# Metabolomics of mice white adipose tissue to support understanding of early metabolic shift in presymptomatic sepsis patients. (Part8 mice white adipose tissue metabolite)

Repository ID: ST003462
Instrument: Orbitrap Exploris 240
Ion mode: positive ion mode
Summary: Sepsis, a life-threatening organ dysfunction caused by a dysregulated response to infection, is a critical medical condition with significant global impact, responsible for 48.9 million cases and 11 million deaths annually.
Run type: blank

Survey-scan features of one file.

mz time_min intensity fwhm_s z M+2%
200.164 6.66 3.7e4 13 - -
534.312 6.67 2.8e5 3 - -
198.160 6.67 2.8e5 3 - -
115.037 6.67 9.0e4 76 - -
213.160 6.67 8.8e4 83 - -
244.154 6.67 6.6e4 7 - -
144.102 6.67 6.0e4 94 - -
386.238 6.67 4.0e4 3 - -
169.097 6.67 2.5e4 4 - -
416.249 6.69 2.5e5 3 - -
199.126 6.69 1.8e5 22 - -
253.116 6.69 1.6e5 3 - -
186.112 6.69 1.3e5 3 - -
231.134 6.69 6.2e4 3 - -
201.123 6.69 3.6e4 80 - -
140.107 6.69 3.1e4 8 - -
499.765 6.69 2.5e4 4 - -
101.107 6.69 2.2e4 4 - -
248.113 6.70 6.0e4 23 - -
241.038 6.70 3.9e4 6 - -
267.180 6.71 3.8e5 4 1 -
165.091 6.71 2.2e5 6 - -
148.039 6.71 1.2e5 5 - -
506.317 6.71 1.2e5 3 - -
170.021 6.71 5.6e4 5 - -
284.207 6.71 4.4e4 8 - -
253.105 6.71 2.8e4 8 - -
185.117 6.72 2.5e5 14 - -
73.065 6.72 1.9e5 8 - -
673.780 6.72 1.2e5 3 2 -
356.192 6.72 8.5e4 3 - -
149.117 6.72 7.7e4 3 - -
223.094 6.72 6.6e4 33 - -
253.068 6.72 6.0e4 23 - -
168.110 6.72 4.4e4 5 - -
241.216 6.72 3.1e4 80 - -
165.066 6.72 2.9e4 5 - -
420.319 6.72 2.8e4 11 - -
256.154 6.72 2.8e4 4 - -
139.050 6.72 2.2e4 7 - -
578.339 6.73 2.1e5 3 - -
227.022 6.73 1.1e5 8 - -
679.397 6.73 1.1e5 3 2 -
129.091 6.73 1.0e5 5 - -
240.180 6.73 6.9e4 5 - -
238.144 6.73 4.9e4 16 - -
280.139 6.73 4.0e4 16 - -
85.028 6.73 3.8e4 22 - -
317.121 6.73 3.6e4 7 - -
522.753 6.73 2.7e4 10 - -
192.123 6.73 2.6e4 4 - -
262.877 6.73 2.2e4 5 - -
306.191 6.74 3.9e5 3 - -
194.025 6.74 1.2e5 4 - -
271.115 6.74 9.7e4 4 - -
256.067 6.74 8.4e4 2 - -
173.078 6.74 5.0e4 26 - -
231.086 6.74 4.4e4 3 - -
285.094 6.74 3.6e4 12 - -
224.956 6.74 2.9e4 35 - -
110.060 6.74 2.9e4 76 - -
121.065 6.74 2.4e4 5 - -
123.117 6.75 3.5e5 3 - -
209.115 6.75 2.6e5 3 - -
143.107 6.75 2.2e5 25 - -
399.134 6.75 1.5e5 3 2 -
331.079 6.75 6.2e4 5 - -
169.133 6.75 6.2e4 5 - -
95.049 6.75 3.7e4 59 - -
156.138 6.75 3.3e4 7 - -
365.105 6.75 2.8e4 62 - -
272.186 6.75 2.6e4 12 - -
79.956 6.75 2.5e4 7 - -
310.150 6.77 3.7e5 5 1 -
293.123 6.77 2.6e5 4 - -
460.275 6.77 2.3e5 3 - -
550.343 6.77 1.2e5 3 - -
228.232 6.77 5.4e4 186 - -
163.112 6.77 4.1e4 26 - -
175.133 6.77 3.8e4 4 - -
216.123 6.77 3.7e4 12 - -
184.105 6.77 3.1e4 9 - -
331.889 6.77 2.7e4 67 - -
127.075 6.78 9.2e4 23 - -
324.165 6.78 8.9e4 5 - -
190.086 6.78 6.7e4 16 - -
201.160 6.78 6.4e4 3 - -
376.820 6.78 3.6e4 53 - -
237.221 6.78 3.4e4 6 - -
221.115 6.78 3.0e4 3 - -
118.966 6.78 2.5e4 3 - -
117.091 6.79 2.0e5 11 - -
173.081 6.79 1.2e5 3 - -
622.364 6.79 1.0e5 3 - -
402.270 6.79 9.9e4 4 - -
105.070 6.79 4.9e4 5 - -
216.085 6.79 4.6e4 84 - -
91.054 6.79 4.4e4 6 - -
130.123 6.79 4.0e4 27 - -
127.087 6.79 3.1e4 76 - -
257.211 6.79 2.6e4 6 - -
137.060 6.79 2.4e4 4 - -
215.125 6.80 3.0e5 6 - -
88.022 6.80 2.0e5 4 - -
400.218 6.80 9.8e4 3 - -
139.123 6.80 8.5e4 3 - -
198.112 6.80 3.8e4 16 - -
129.055 6.80 3.0e4 4 - -
188.093 6.81 2.2e5 3 - -
328.233 6.81 1.6e5 4 - -
311.207 6.81 1.6e5 4 - -
297.217 6.81 1.2e5 3 - -
192.102 6.81 4.8e4 6 - -
153.127 6.81 3.6e4 7 - -
481.817 6.81 2.8e4 11 - -
504.301 6.82 2.1e5 3 1 -
350.217 6.82 1.8e5 4 - -
594.370 6.82 1.0e5 3 - -
131.052 6.82 7.8e4 3 - -
283.152 6.82 5.0e4 5 - -
198.149 6.82 4.8e4 8 - -
203.139 6.82 4.8e4 3 - -
304.696 6.83 2.6e5 3 - -
296.183 6.83 2.0e5 3 - -
342.212 6.83 1.0e5 3 - -
143.070 6.83 5.7e4 32 - -
274.165 6.83 4.2e4 3 - -
472.781 6.83 4.1e4 30 - -
294.866 6.83 3.4e4 6 - -
336.931 6.83 3.3e4 15 - -
153.091 6.84 3.2e5 5 - -
125.096 6.84 2.8e5 18 - -
202.144 6.84 2.6e5 4 - -
211.133 6.84 2.4e5 34 - -
152.107 6.84 2.4e5 4 - -
142.123 6.84 1.8e5 4 - -
135.080 6.84 1.8e5 4 - -
203.128 6.84 1.2e5 3 - -
231.123 6.84 1.0e5 3 - -
182.118 6.84 9.0e4 3 - -
124.112 6.84 7.3e4 3 - -
406.142 6.84 7.0e4 3 - -
401.122 6.84 5.0e4 3 - -
246.170 6.84 4.0e4 6 - -
145.967 6.84 3.2e4 63 - -
223.133 6.84 2.8e4 6 - -
232.154 6.86 3.0e5 3 - -
214.144 6.86 2.0e5 3 - -
757.449 6.86 1.4e5 3 2 -
154.123 6.86 1.3e5 5 - -
446.296 6.86 8.4e4 3 - -
139.075 6.86 7.6e4 58 - -
254.138 6.86 6.0e4 4 - -
532.710 6.86 3.4e4 60 - -
187.133 6.87 1.7e5 5 - -
242.115 6.87 6.3e4 3 - -
193.084 6.87 5.5e4 5 - -
229.107 6.87 5.3e4 5 - -
102.055 6.87 5.2e4 341 - -
600.698 6.87 3.3e4 10 - -
386.780 6.87 3.2e4 69 - -
326.709 6.88 3.6e5 3 - -
335.223 6.88 2.3e5 3 - -
548.328 6.88 2.0e5 3 - -
364.225 6.88 1.6e5 3 - -
210.089 6.88 1.2e5 4 - -
287.148 6.88 1.1e5 15 - -
111.044 6.88 7.1e4 10 - -
67.054 6.88 6.4e4 5 - -
212.165 6.88 4.8e4 5 - -
83.049 6.88 4.7e4 30 - -
209.154 6.88 4.3e4 10 - -
216.159 6.88 4.0e4 5 - -
718.721 6.89 2.5e5 3 3 -
372.259 6.89 2.0e5 4 - -
258.133 6.89 1.8e5 3 - -
127.112 6.89 7.6e4 17 - -
394.243 6.89 5.2e4 3 - -
122.096 6.89 3.5e4 6 - -
95.085 6.90 4.0e5 6 - -
283.105 6.90 2.6e5 3 - -
112.112 6.90 1.6e5 3 - -
111.055 6.90 4.3e4 89 - -
150.112 6.90 4.3e4 54 - -
296.899 6.90 3.4e4 55 - -
251.185 6.90 3.4e4 19 - -
237.170 6.91 1.4e5 9 - -
386.238 6.91 1.3e5 3 - -
496.156 6.91 1.1e5 3 - -
230.183 6.91 6.5e4 341 - -
348.722 6.92 4.2e5 3 - -
173.081 6.92 2.0e5 3 - -
592.354 6.92 1.5e5 3 - -
239.089 6.92 7.9e4 5 - -
311.244 6.92 7.1e4 3 - -
299.149 6.92 6.7e4 4 - -
689.710 6.93 2.1e5 3 - -
339.141 6.93 6.2e4 3 - -
298.163 6.94 2.3e5 3 - -
690.379 6.94 1.7e5 3 - -
258.170 6.94 1.5e5 3 - -
408.251 6.94 1.2e5 3 - -
201.112 6.94 9.2e4 5 - -
243.122 6.94 6.4e4 15 - -
136.076 6.94 5.4e4 3 - -
227.175 6.96 4.4e5 3 - -
294.179 6.96 3.7e5 3 - -
370.735 6.96 3.0e5 3 - -
272.197 6.96 2.7e5 3 - -
740.464 6.96 2.6e5 3 1 -
860.861 6.96 1.5e5 3 - -
416.285 6.96 1.2e5 4 - -
177.112 6.96 9.5e4 5 - -
216.100 6.96 8.0e4 7 - -
129.052 6.96 6.1e4 39 - -
198.149 6.96 5.9e4 9 - -
280.152 6.96 4.8e4 3 - -
133.962 6.96 4.3e4 5 - -
453.344 6.97 4.5e5 3 - -
115.075 6.97 3.5e5 5 - -
182.190 6.97 3.2e5 3 - -
933.465 6.97 2.9e5 3 1 -
199.096 6.97 8.8e4 11 - -
936.636 6.97 6.9e4 5 - -
180.102 6.97 6.2e4 21 - -
166.086 6.97 5.9e4 20 - -
248.126 6.97 5.7e4 3 - -
454.767 6.97 4.7e4 36 - -
881.774 6.97 4.3e4 3 - -
933.346 6.98 3.4e5 3 - -
933.407 6.98 3.3e5 3 1 -
933.288 6.98 2.7e5 5 - -
933.582 6.98 2.4e5 3 - -
933.229 6.98 2.0e5 4 - -
933.170 6.98 1.7e5 3 - -
933.525 6.98 1.6e5 3 - -
933.702 6.98 1.5e5 3 - -
151.075 6.98 9.1e4 5 - -
933.109 6.98 9.0e4 3 - -
213.147 6.98 8.4e4 9 - -
260.186 6.98 6.1e4 3 - -
246.862 6.98 4.7e4 92 - -
431.777 6.98 3.8e4 7 - -
392.749 6.99 2.2e5 3 - -
933.641 6.99 1.5e5 3 - -
784.490 6.99 1.4e5 3 - -
281.196 6.99 1.2e5 7 - -
886.871 6.99 9.6e4 3 - -
175.036 6.99 6.7e4 340 - -
73.028 6.99 3.8e4 3 - -
426.213 7.00 2.5e5 2 - -
242.223 7.00 2.2e5 3 - -
342.189 7.00 2.1e5 3 - -
937.870 7.00 8.7e4 4 - -
352.160 7.00 7.6e4 3 - -
460.312 7.00 7.4e4 7 - -
281.912 7.00 6.2e4 94 - -
378.813 7.00 6.1e4 55 - -
98.079 7.00 4.7e4 41 - -
472.781 7.00 3.5e4 5 - -
277.128 7.01 4.2e5 3 - -
195.099 7.01 3.4e5 3 - -
252.207 7.01 3.2e5 3 - -
294.155 7.01 2.3e5 3 - -
299.110 7.01 2.2e5 3 - -
240.121 7.01 1.6e5 3 - -
130.086 7.01 1.2e5 353 - -
157.086 7.01 1.2e5 3 - -
259.117 7.01 1.1e5 3 - -
191.091 7.01 1.0e5 3 - -
175.096 7.01 9.4e4 5 - -
219.099 7.01 8.2e4 3 - -
197.078 7.01 8.2e4 4 - -
155.070 7.01 7.5e4 7 - -
189.112 7.01 7.1e4 5 - -
113.071 7.01 5.1e4 94 - -
448.291 7.01 4.7e4 5 - -
227.212 7.02 3.3e5 3 - -
294.215 7.02 2.8e5 3 - -
209.041 7.02 2.3e5 2 - -
117.070 7.02 1.1e5 3 - -
444.807 7.02 6.8e4 40 - -
212.176 7.03 3.7e5 3 - -
266.223 7.03 2.4e5 3 - -
116.107 7.03 2.1e5 7 - -
756.449 7.03 1.5e5 3 - -
99.044 7.03 1.5e5 19 - -
143.118 7.03 1.2e5 3 - -
249.170 7.03 8.0e4 5 - -
231.159 7.03 7.5e4 7 - -
285.131 7.03 5.6e4 5 - -
251.126 7.03 5.4e4 7 - -
158.118 7.04 2.1e5 4 - -
123.080 7.04 1.7e5 42 - -
125.032 7.04 5.4e4 63 - -
271.153 7.04 5.0e4 5 - -
234.134 7.04 4.6e4 4 - -
103.075 7.04 4.6e4 3 - -
386.636 7.04 3.7e4 5 - -
141.091 7.06 2.5e5 7 - -
213.110 7.06 1.5e5 5 - -
271.115 7.06 1.1e5 5 - -
342.249 7.06 9.7e4 5 - -
181.084 7.06 8.7e4 3 - -
83.049 7.06 6.0e4 6 - -
134.959 7.06 5.4e4 41 - -
221.138 7.07 9.1e4 4 - -
325.222 7.07 9.0e4 5 - -
228.159 7.07 8.9e4 3 - -
294.119 7.07 7.5e4 4 - -
181.086 7.07 6.0e4 5 - -
121.065 7.07 3.8e4 3 - -
339.228 7.08 1.7e5 3 - -
111.117 7.08 8.3e4 14 - -
163.112 7.08 5.3e4 5 - -
84.081 7.09 5.4e4 64 - -
158.154 7.09 4.7e4 51 - -
566.428 7.10 1.6e5 3 - -
793.455 7.10 1.3e5 3 - -
211.094 7.10 7.2e4 30 - -
329.005 7.10 4.6e4 7 - -
245.138 7.11 2.4e5 3 - -
285.131 7.11 1.4e5 3 - -
207.099 7.11 1.3e5 3 - -
128.071 7.11 1.1e5 104 - -
298.877 7.11 7.0e4 34 - -
390.120 7.12 4.2e5 3 - -
306.155 7.12 3.0e5 3 - -
343.136 7.12 2.0e5 3 - -
311.110 7.12 1.5e5 3 - -
229.107 7.12 1.3e5 3 - -
303.144 7.12 1.1e5 3 - -
386.275 7.12 1.0e5 6 - -
419.316 7.12 8.1e4 350 - -
255.232 7.12 7.6e4 189 - -
845.966 7.12 6.9e4 3 - -
277.141 7.13 2.8e5 3 - -
184.133 7.13 2.5e5 3 - -
89.071 7.13 9.7e4 180 - -
301.162 7.14 3.9e5 3 - -
846.465 7.14 2.9e5 2 - -
269.136 7.14 2.8e5 4 - -
128.107 7.14 2.1e5 5 - -
246.170 7.14 9.2e4 7 - -
267.925 7.14 9.1e4 23 - -
332.860 7.14 8.8e4 3 - -
198.185 7.14 6.6e4 156 - -
168.138 7.15 2.4e5 5 - -
113.096 7.15 1.5e5 7 - -
208.131 7.15 1.5e5 6 - -
304.175 7.15 1.4e5 184 - -
83.086 7.15 1.1e5 37 - -
240.158 7.15 8.1e4 3 - -
90.055 7.15 7.0e4 187 - -
288.922 7.15 6.7e4 17 - -
169.122 7.17 3.7e5 5 - -
186.149 7.17 2.3e5 5 - -
137.096 7.17 1.8e5 13 - -
299.149 7.17 1.7e5 3 - -
83.060 7.17 1.1e5 81 - -
119.086 7.17 1.0e5 10 - -
123.092 7.17 9.8e4 30 - -
191.104 7.18 2.9e5 5 - -
163.075 7.18 2.4e5 5 - -
81.070 7.18 1.8e5 7 - -
196.170 7.18 1.4e5 189 - -
308.195 7.19 1.6e5 3 - -
116.986 7.19 1.4e5 82 - -
185.165 7.19 1.4e5 3 - -
308.936 7.19 6.8e4 28 - -
621.393 7.20 4.3e5 3 2 -
228.149 7.20 3.7e5 2 - -
239.126 7.20 9.1e4 12 - -
643.406 7.21 3.7e5 3 2 -
434.275 7.21 3.4e5 3 - -
117.091 7.21 2.5e5 7 - -
99.080 7.21 1.1e5 9 - -
255.122 7.21 1.0e5 9 - -
236.072 7.21 9.2e4 65 - -
290.160 7.21 7.3e4 3 - -
273.167 7.22 4.3e5 5 - -
233.115 7.22 4.1e5 3 - -
207.159 7.22 2.7e5 7 - -
665.921 7.22 2.5e5 3 - -
207.099 7.22 1.4e5 5 - -
197.117 7.22 1.3e5 18 - -
139.112 7.22 1.1e5 13 - -
130.963 7.22 1.0e5 125 - -
175.133 7.22 9.9e4 6 - -
299.014 7.22 8.9e4 14 - -
149.096 7.23 7.5e4 23 - -
70.065 7.23 7.2e4 3 - -
283.263 7.23 7.2e4 5 - -
101.060 7.24 4.2e5 5 - -
235.154 7.24 2.0e5 4 - -
131.107 7.24 1.7e5 4 - -
180.102 7.24 1.0e5 4 - -
257.137 7.24 9.8e4 4 - -
163.112 7.24 7.2e4 4 - -
336.165 7.27 3.8e5 3 - -
